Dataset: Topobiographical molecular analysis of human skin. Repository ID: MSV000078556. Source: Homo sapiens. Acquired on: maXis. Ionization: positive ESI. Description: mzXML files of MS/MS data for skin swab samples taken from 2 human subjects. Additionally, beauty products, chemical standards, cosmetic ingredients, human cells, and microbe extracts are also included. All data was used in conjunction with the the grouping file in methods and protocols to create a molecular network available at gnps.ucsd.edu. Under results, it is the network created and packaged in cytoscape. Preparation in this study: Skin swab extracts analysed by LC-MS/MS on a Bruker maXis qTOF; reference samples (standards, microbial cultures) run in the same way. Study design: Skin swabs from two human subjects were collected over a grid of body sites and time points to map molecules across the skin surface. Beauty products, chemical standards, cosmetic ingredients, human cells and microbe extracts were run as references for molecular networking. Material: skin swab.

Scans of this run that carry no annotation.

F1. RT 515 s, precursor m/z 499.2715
91.055=120; 142.936=162; 158.966=111; 283.237=102; 339.222=111; 355.253=162; 397.324=102; 452.370=184; 497.360=290; 499.267=999

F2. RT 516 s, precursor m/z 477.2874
116.056=59; 127.114=61; 149.127=61; 177.109=61; 235.055=99; 269.920=61; 397.329=999; 398.330=264; 459.315=75; 477.283=128

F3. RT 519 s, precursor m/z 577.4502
115.111=154; 173.152=98; 231.191=84; 232.204=65; 269.710=67; 568.928=223; 569.435=173; 569.939=114; 571.408=102; 577.447=999

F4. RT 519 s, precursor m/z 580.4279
231.193=326; 568.926=274; 569.435=274; 569.936=326; 571.410=267; 571.913=191; 577.449=603; 577.946=687; 578.450=385; 580.425=999

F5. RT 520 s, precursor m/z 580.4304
115.113=117; 173.156=149; 568.931=436; 569.433=402; 571.415=171; 571.920=155; 577.446=539; 577.952=568; 578.450=366; 580.425=999

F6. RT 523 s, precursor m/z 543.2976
123.946=72; 142.120=84; 142.939=126; 195.055=72; 225.109=103; 284.145=84; 363.825=88; 403.286=88; 464.432=294; 543.295=999

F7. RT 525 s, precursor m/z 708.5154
251.047=223; 327.077=339; 383.140=582; 439.204=512; 440.210=417; 495.270=524; 496.272=318; 663.453=999; 664.453=330; 708.511=545

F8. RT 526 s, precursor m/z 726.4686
275.119=73; 307.105=73; 327.070=84; 622.412=77; 685.437=999; 686.439=514; 687.444=140; 690.244=77; 703.443=87; 708.514=70

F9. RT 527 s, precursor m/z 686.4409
177.049=118; 442.212=123; 465.381=123; 523.263=123; 551.307=129; 665.468=342; 666.448=152; 682.701=135; 683.917=140; 686.440=999

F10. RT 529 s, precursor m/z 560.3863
163.148=89; 177.107=100; 239.149=82; 257.067=93; 298.756=103; 463.398=999; 464.406=333; 480.425=920; 481.432=175; 485.380=100

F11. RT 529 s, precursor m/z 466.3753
108.974=68; 109.100=62; 134.100=65; 148.997=62; 175.012=65; 230.206=65; 285.847=65; 417.329=59; 421.348=71; 466.374=999

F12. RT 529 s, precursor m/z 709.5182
327.077=227; 383.142=477; 439.203=604; 440.209=224; 495.265=462; 496.277=186; 663.453=999; 664.451=522; 665.468=157; 709.514=250

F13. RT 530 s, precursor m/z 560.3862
108.054=94; 177.112=114; 221.136=94; 239.148=129; 337.099=145; 463.400=999; 464.401=290; 480.424=795; 481.433=388; 558.475=98

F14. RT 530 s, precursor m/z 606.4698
173.154=165; 233.180=85; 524.449=255; 529.408=308; 597.947=203; 598.458=223; 598.958=130; 600.438=178; 600.937=100; 606.468=999

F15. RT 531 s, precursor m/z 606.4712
173.153=95; 231.194=82; 524.452=206; 525.456=102; 526.455=83; 529.407=235; 597.955=223; 598.454=206; 598.957=135; 606.467=999

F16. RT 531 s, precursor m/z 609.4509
269.716=204; 529.404=740; 530.409=301; 597.953=325; 598.457=439; 606.472=954; 606.969=999; 607.424=294; 607.470=601; 609.444=871

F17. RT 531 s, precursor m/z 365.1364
151.100=103; 227.865=64; 344.158=61; 365.135=999

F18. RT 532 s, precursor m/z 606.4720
115.110=79; 173.152=127; 507.422=89; 524.452=334; 529.406=435; 597.953=231; 598.461=142; 598.956=87; 600.441=85; 606.468=999

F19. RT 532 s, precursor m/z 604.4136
173.152=634; 214.155=319; 231.195=251; 269.719=442; 289.237=268; 298.739=298; 405.324=302; 507.425=536; 524.451=999; 525.453=476

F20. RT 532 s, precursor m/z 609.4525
529.405=999; 530.410=350; 597.955=325; 598.460=239; 598.956=166; 600.433=151; 606.468=617; 606.967=886; 607.469=537; 609.447=843

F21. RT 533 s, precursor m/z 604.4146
115.111=382; 117.092=188; 173.154=612; 231.197=290; 233.174=280; 269.725=316; 507.427=314; 524.452=999; 525.452=288; 597.953=191

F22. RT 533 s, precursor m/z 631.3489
133.093=84; 204.130=84; 217.051=84; 227.040=84; 405.081=84; 512.397=140; 551.385=87; 552.477=171; 628.476=125; 631.346=999

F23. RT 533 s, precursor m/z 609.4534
173.151=185; 231.197=115; 529.408=999; 530.411=421; 597.951=146; 598.458=120; 598.949=104; 606.469=590; 606.972=511; 607.474=365

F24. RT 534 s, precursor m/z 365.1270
107.965=839; 170.076=759; 243.096=999; 275.152=839; 284.802=879; 363.209=839

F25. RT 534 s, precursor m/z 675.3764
239.089=162; 265.103=80; 439.197=63; 555.420=299; 556.423=70; 597.507=68; 663.445=146; 672.488=78; 673.457=76; 675.371=999

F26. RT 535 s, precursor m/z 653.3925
177.109=90; 271.200=76; 337.104=98; 413.264=76; 529.407=138; 552.438=123; 573.435=999; 574.438=398; 574.543=80; 575.450=101

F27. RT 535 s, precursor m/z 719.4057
163.153=93; 266.859=113; 269.721=105; 437.987=93; 532.802=97; 599.450=403; 600.447=113; 643.893=109; 715.546=105; 719.398=999

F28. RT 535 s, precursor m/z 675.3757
207.152=56; 338.154=61; 365.130=68; 419.312=58; 555.421=231; 556.430=103; 595.415=86; 596.504=79; 663.453=121; 675.372=999

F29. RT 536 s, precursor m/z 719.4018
177.088=64; 265.101=91; 511.437=61; 599.447=275; 600.456=196; 601.458=69; 639.439=93; 663.462=61; 716.539=96; 719.397=999

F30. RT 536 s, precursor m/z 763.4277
143.105=115; 193.037=103; 199.105=83; 599.464=75; 643.473=488; 644.481=301; 645.481=72; 662.495=103; 675.368=75; 763.423=999

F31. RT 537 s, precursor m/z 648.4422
337.101=120; 551.448=266; 553.450=98; 568.473=999; 569.482=444; 570.483=212; 573.430=434; 646.463=114; 646.516=92; 646.618=92

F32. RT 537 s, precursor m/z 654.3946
244.919=84; 297.067=74; 309.227=81; 313.299=81; 381.330=74; 573.434=999; 574.434=291; 575.425=214; 639.467=91; 650.533=84

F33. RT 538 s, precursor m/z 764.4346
375.279=102; 419.316=126; 467.376=88; 599.456=96; 643.477=845; 644.477=435; 662.487=93; 663.499=129; 664.505=93; 764.428=999

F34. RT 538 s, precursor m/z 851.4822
299.061=114; 720.395=111; 731.525=385; 732.520=172; 749.532=183; 750.542=275; 752.537=107; 763.421=114; 764.433=149; 851.481=999

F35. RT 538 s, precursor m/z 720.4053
161.092=81; 177.093=113; 239.088=179; 419.317=131; 555.429=81; 599.450=662; 600.451=266; 617.448=98; 639.430=92; 720.399=999

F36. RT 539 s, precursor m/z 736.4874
327.783=61; 513.366=64; 639.510=97; 640.523=266; 641.540=67; 656.530=999; 657.535=413; 658.527=80; 661.487=180; 683.403=64

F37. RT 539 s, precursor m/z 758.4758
94.064=41; 283.115=68; 340.917=49; 385.227=51; 643.471=195; 661.484=999; 662.489=534; 663.485=82; 677.457=65; 678.474=63

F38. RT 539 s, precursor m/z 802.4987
687.500=173; 701.559=83; 702.557=60; 705.510=999; 706.402=72; 706.517=572; 707.518=66; 723.490=52; 799.555=72; 799.688=62

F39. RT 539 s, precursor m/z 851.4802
265.097=59; 643.472=55; 731.526=211; 732.528=102; 749.534=137; 750.542=104; 751.550=231; 763.427=131; 764.440=80; 851.476=999

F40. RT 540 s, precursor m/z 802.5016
141.115=44; 687.502=179; 701.564=97; 702.552=47; 705.515=999; 706.517=459; 707.519=80; 720.410=47; 785.496=64; 799.685=52

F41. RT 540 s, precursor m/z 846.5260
261.122=60; 299.925=56; 335.935=65; 731.535=179; 746.588=93; 749.541=999; 750.538=365; 751.541=98; 763.425=70; 807.999=91

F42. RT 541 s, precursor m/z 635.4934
115.109=150; 117.091=125; 173.153=332; 231.190=129; 269.721=113; 626.975=231; 627.474=275; 629.461=146; 633.430=117; 635.489=999

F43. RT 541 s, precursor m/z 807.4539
135.108=51; 564.007=49; 687.498=188; 688.510=135; 689.480=53; 689.513=78; 706.517=61; 707.526=87; 804.578=93; 807.452=999

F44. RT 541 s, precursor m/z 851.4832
192.112=72; 284.819=66; 731.524=176; 732.522=160; 733.532=69; 749.540=77; 750.531=138; 751.545=66; 808.003=77; 851.477=999

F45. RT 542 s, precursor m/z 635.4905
115.111=97; 117.090=47; 173.153=110; 283.268=47; 626.972=227; 627.474=142; 629.449=79; 629.962=69; 633.585=55; 635.490=999

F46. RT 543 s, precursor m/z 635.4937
115.111=42; 117.091=62; 173.154=57; 269.717=52; 626.976=164; 627.478=211; 627.971=59; 629.453=74; 629.964=45; 635.490=999

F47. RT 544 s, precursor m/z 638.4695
117.090=113; 173.155=126; 626.972=185; 627.480=284; 629.455=106; 629.956=109; 635.491=786; 635.990=999; 636.491=528; 638.464=994

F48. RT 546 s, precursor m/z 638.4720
173.152=116; 626.972=184; 627.476=147; 627.984=79; 629.449=98; 629.956=70; 635.489=999; 635.990=520; 636.490=377; 638.468=851

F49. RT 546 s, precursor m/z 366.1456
105.070=879; 123.122=879; 151.103=999; 181.015=839; 219.030=839; 240.897=919; 250.964=839; 363.321=919; 364.269=879; 364.345=879

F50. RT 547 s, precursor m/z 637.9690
115.110=99; 173.152=188; 301.210=106; 327.756=68; 626.974=113; 627.477=145; 627.982=82; 635.491=821; 635.993=865; 637.968=999

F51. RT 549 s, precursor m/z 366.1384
123.089=223; 152.095=184; 161.135=252; 201.164=194; 209.129=184; 237.013=223; 287.129=194; 320.282=184; 363.260=233; 366.141=999

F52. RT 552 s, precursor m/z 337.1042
113.058=60; 129.985=69; 162.904=60; 167.018=69; 171.152=66; 216.179=66; 219.042=66; 235.095=75; 295.675=90; 337.106=999

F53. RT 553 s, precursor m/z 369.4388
118.970=863; 152.073=863; 210.182=954; 221.038=863; 282.970=999; 326.337=908

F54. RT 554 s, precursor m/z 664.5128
115.113=90; 173.155=157; 175.131=82; 495.273=190; 551.329=103; 655.993=101; 656.489=103; 656.999=82; 658.466=86; 664.509=999

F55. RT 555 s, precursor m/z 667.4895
173.154=275; 231.194=216; 553.340=133; 655.992=283; 656.500=221; 657.009=137; 664.509=999; 665.011=541; 665.512=433; 667.488=786

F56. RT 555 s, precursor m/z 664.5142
115.115=79; 117.090=127; 173.151=96; 233.168=59; 243.170=63; 607.410=62; 655.996=259; 656.510=65; 658.973=65; 664.508=999

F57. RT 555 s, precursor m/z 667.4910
115.112=217; 117.093=111; 173.155=212; 233.172=113; 655.997=172; 656.488=126; 664.508=999; 665.009=832; 665.510=684; 667.490=817

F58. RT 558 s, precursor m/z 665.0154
115.111=103; 117.090=84; 173.154=81; 174.153=43; 298.740=48; 327.761=45; 655.990=162; 656.499=91; 663.482=45; 665.010=999

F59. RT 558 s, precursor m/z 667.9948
115.112=171; 117.090=164; 173.152=237; 272.202=125; 656.496=203; 664.510=894; 665.013=999; 665.511=378; 666.012=326; 667.991=449

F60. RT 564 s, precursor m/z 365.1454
151.113=799; 165.165=799; 167.180=839; 195.114=759; 221.074=799; 226.947=799; 267.167=999; 287.092=919; 319.286=879; 321.159=959

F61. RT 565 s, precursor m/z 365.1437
97.104=742; 107.965=628; 133.086=599; 151.097=999; 163.084=828; 184.893=628; 301.142=599; 303.146=685; 321.153=599; 363.165=599

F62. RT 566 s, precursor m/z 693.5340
233.174=95; 243.167=89; 282.699=85; 349.263=79; 601.427=79; 685.023=122; 685.515=105; 691.503=115; 691.566=99; 693.529=999

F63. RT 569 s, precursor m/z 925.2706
299.063=103; 321.931=98; 371.101=109; 372.104=138; 565.964=137; 677.975=210; 789.989=172; 790.983=91; 922.010=999; 923.012=365

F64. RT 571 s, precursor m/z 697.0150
173.151=156; 289.233=219; 387.270=181; 686.540=215; 693.534=974; 694.027=999; 694.157=185; 694.532=603; 695.031=278; 697.010=573

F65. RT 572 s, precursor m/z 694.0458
173.153=999; 185.135=380; 214.156=407; 231.195=413; 233.179=342; 269.720=711; 289.238=342; 298.740=380; 685.021=456; 687.490=342

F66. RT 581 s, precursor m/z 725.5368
115.076=158; 117.091=164; 173.155=125; 685.437=647; 686.436=161; 721.505=112; 722.553=792; 723.055=999; 723.549=200; 725.526=536

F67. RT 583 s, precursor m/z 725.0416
115.112=81; 173.153=177; 269.728=67; 298.739=84; 685.443=133; 714.538=67; 721.314=75; 722.318=77; 722.550=999; 723.055=773

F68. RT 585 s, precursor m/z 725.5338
115.110=251; 117.087=188; 233.172=166; 685.425=170; 714.562=170; 722.321=206; 722.552=878; 723.055=999; 723.552=887; 725.529=842

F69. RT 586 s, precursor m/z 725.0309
101.094=95; 109.096=95; 173.153=270; 685.438=117; 714.543=120; 721.325=106; 722.551=999; 723.050=864; 723.327=186; 725.030=922

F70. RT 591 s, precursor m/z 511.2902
116.082=64; 133.086=73; 142.938=999; 160.952=105; 190.161=64; 245.857=61; 273.177=64; 283.185=93; 337.193=67; 455.323=67

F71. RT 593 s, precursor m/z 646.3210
115.963=680; 117.959=247; 195.068=183; 213.934=310; 236.947=999; 238.942=191; 254.959=485; 256.954=221; 397.243=204; 523.239=251
